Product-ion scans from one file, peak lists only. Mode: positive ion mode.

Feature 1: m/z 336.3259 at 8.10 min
319.299 41
336.326 100

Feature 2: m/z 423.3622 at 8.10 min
423.362 100

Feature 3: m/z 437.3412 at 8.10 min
419.330 19
437.342 100

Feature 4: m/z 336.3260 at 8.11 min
336.326 100

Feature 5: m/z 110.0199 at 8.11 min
109.022 6
110.020 100

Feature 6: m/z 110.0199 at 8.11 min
42.034 15
77.999 44
87.004 100
88.004 3
90.008 4
96.009 4
99.013 5
110.020 46

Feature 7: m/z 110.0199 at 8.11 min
42.034 14
68.993 4
77.999 39
87.004 100
88.004 3
90.008 4
98.014 3
99.013 4
110.020 52

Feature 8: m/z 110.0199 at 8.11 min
42.034 15
68.993 4
77.999 42
87.004 100
88.004 4
90.008 4
96.009 3
98.014 3
99.014 4
110.020 58

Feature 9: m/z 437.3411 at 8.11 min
69.070 53
81.070 68
95.085 54
109.101 51
437.346 100

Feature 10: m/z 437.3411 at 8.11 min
149.096 100
437.345 98

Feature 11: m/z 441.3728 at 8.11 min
423.364 33
441.377 100

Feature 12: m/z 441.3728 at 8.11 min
423.362 32
441.373 100

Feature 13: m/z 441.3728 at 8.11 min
423.364 50
441.373 100

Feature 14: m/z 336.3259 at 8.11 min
319.300 41
336.326 100

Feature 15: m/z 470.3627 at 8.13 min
470.363 100

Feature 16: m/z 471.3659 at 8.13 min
454.339 100

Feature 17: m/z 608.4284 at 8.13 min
608.428 100

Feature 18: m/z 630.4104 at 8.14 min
72.081 100
630.406 87

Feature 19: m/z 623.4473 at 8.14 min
622.444 100
623.447 34

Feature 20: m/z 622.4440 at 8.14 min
622.444 100

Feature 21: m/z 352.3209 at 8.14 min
352.321 100

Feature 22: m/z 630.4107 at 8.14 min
72.081 100

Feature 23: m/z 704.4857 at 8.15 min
166.123 43
184.073 100
548.334 90
704.491 68

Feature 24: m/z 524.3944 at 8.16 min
59.049 100
194.118 34
506.420 75
507.358 27
524.390 58

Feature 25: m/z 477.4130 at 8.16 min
477.333 100
477.410 9

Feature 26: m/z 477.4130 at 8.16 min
477.326 100

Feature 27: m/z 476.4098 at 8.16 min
476.321 100

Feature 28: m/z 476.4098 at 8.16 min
476.312 100

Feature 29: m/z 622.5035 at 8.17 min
86.096 33
94.065 3
125.000 23
184.073 100

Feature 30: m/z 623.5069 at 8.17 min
622.503 100
623.507 42

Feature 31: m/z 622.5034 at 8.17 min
622.503 100

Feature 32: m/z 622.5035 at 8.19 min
86.096 6
184.073 100
586.482 7
604.493 25

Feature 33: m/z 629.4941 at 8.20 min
629.494 100

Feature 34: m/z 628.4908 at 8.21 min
69.833 5
628.491 100

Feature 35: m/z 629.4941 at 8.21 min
69.944 5
70.057 2
629.494 100

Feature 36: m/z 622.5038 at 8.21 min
86.096 7
184.073 100
586.483 7
604.493 26

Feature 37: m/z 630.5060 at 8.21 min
72.081 18
630.507 100

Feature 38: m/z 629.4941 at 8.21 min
69.944 5
70.057 2
629.494 100

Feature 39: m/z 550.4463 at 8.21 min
550.446 100

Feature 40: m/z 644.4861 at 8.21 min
71.610 5
146.982 1
585.350 1
644.488 100

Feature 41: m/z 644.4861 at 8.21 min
71.610 5
626.475 3
644.487 100

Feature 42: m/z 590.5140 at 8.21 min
588.499 16
590.514 100

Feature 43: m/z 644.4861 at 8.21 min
71.610 5
585.353 3
644.487 100

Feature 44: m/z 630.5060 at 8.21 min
70.057 5
72.081 2
612.497 1
630.506 100

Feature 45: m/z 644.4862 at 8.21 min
71.610 5
585.349 1
644.487 100

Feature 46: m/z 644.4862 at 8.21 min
71.610 5
626.474 2
644.487 100

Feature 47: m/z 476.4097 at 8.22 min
476.410 100

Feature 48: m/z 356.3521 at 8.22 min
356.352 100

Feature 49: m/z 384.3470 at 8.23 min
384.347 100

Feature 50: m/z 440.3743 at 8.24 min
60.044 100
83.049 45
111.044 35
440.376 51

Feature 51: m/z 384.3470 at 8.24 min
90.055 51
384.347 100

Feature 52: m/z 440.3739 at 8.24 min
440.374 100

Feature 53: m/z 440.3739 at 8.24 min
60.044 31
111.044 17
422.358 35
440.369 100

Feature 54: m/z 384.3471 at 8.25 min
90.055 53
384.347 100

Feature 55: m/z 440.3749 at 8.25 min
60.044 39
111.044 25
422.360 39
440.372 100

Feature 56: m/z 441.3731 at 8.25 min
423.364 27
441.376 100

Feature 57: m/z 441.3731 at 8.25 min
440.373 58
441.373 100

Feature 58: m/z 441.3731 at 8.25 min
423.363 29
441.374 100

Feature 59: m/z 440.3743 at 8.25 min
60.044 39
111.044 26
146.081 20
312.326 20
422.361 37
440.376 100

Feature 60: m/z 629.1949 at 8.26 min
69.944 33
73.047 100
91.057 39
225.043 52
226.043 29
285.010 30
355.070 33
356.071 48
372.102 28
